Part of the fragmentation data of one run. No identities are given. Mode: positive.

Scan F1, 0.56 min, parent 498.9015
[
88.8769: 3
97.1051: 3
111.8755: 3
148.8487: 4
164.9206: 4
202.0777: 100
203.0531: 11
203.0856: 26
222.8789: 4
263.1918: 3
272.7380: 3
282.2122: 3
294.7386: 4
316.9058: 3
379.0846: 4
]

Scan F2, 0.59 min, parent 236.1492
[
95.0852: 3
115.9642: 9
117.8729: 3
123.0805: 3
126.1151: 3
177.0913: 9
179.1064: 5
202.0777: 100
203.0843: 21
213.9230: 4
219.1027: 6
220.1236: 3
]

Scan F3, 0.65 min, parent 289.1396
[
57.0698: 4
97.0284: 4
171.1383: 5
202.0777: 100
203.0845: 24
216.9286: 3
229.1202: 4
246.8571: 3
257.0634: 10
270.9952: 3
271.0793: 9
271.1292: 6
289.1399: 49
]

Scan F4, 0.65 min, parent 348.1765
[
138.0549: 3
142.9387: 4
167.1459: 3
202.0777: 100
203.0858: 26
228.0842: 4
229.1175: 4
255.0998: 4
270.1160: 3
271.1246: 3
289.1360: 9
315.1150: 10
318.1371: 4
330.1402: 4
330.1656: 4
331.1501: 4
333.1247: 8
348.1785: 61
]

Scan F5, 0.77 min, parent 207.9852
[
140.9089: 2
174.9852: 6
184.9694: 78
202.0777: 100
203.0845: 19
207.9856: 9
]

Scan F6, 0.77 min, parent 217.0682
[
64.9810: 2
65.0121: 2
68.8803: 3
69.9277: 2
116.0119: 2
118.1434: 3
121.1013: 3
125.0965: 2
134.9597: 3
139.1116: 2
149.9815: 2
157.1012: 3
202.0777: 100
203.0846: 22
217.0683: 43
]

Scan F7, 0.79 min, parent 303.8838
[
68.9106: 3
69.0346: 3
71.8805: 3
96.9749: 3
115.9218: 2
190.8726: 4
202.0777: 100
203.0843: 18
208.8829: 29
212.0470: 3
226.8935: 37
244.9195: 3
268.0286: 3
280.8677: 29
293.2053: 3
]

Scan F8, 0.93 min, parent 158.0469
[
78.9969: 4
97.0075: 12
106.9919: 33
114.9715: 3
125.0024: 100
148.0185: 2
]

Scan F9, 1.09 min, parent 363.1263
[
126.0552: 2
202.0777: 43
203.0836: 10
246.1113: 3
269.1127: 5
270.1133: 5
271.1182: 16
289.1285: 2
295.1201: 2
298.1057: 6
299.1140: 2
317.1226: 2
330.1323: 12
331.0999: 3
333.1553: 4
345.1667: 2
348.1424: 10
363.1262: 100
]

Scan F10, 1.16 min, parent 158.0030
[
78.9971: 4
97.0076: 10
98.0600: 5
106.9919: 29
125.0025: 100
148.0185: 2
158.0029: 11
]

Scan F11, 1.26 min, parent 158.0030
[
78.9970: 4
97.0075: 11
106.9919: 31
125.0025: 100
148.0184: 3
158.0028: 11
]

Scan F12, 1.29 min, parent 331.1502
[
54.9305: 2
57.0298: 2
58.0309: 2
69.9203: 2
71.0493: 2
98.9843: 2
190.0251: 2
202.0777: 54
203.0839: 10
256.1055: 7
257.1137: 5
284.1007: 2
285.1079: 2
295.1297: 3
313.1397: 2
316.1267: 16
331.1505: 100
]

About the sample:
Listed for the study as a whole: Synechococcus, environmental samples
Instrument: Orbitrap Exploris 480
Preparation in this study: Seawater DOM extracted by PPL SPE, mixed with Synechococcus methanol extract, redissolved in 50% methanol. Hypersil Gold C18 column, water/acetonitrile with 0.1% formic acid gradient, Orbitrap Exploris 480, HESI positive mode, MS2 DDA.
Study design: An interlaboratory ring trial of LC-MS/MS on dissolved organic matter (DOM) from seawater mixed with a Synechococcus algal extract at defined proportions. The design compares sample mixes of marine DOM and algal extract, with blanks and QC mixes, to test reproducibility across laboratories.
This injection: material: marine DOM extract only; method: Pos mode, MS2, Orbitrap Exploris 480, C18
Project: DOM Interlab Ring Trial LCMS - Lab 26
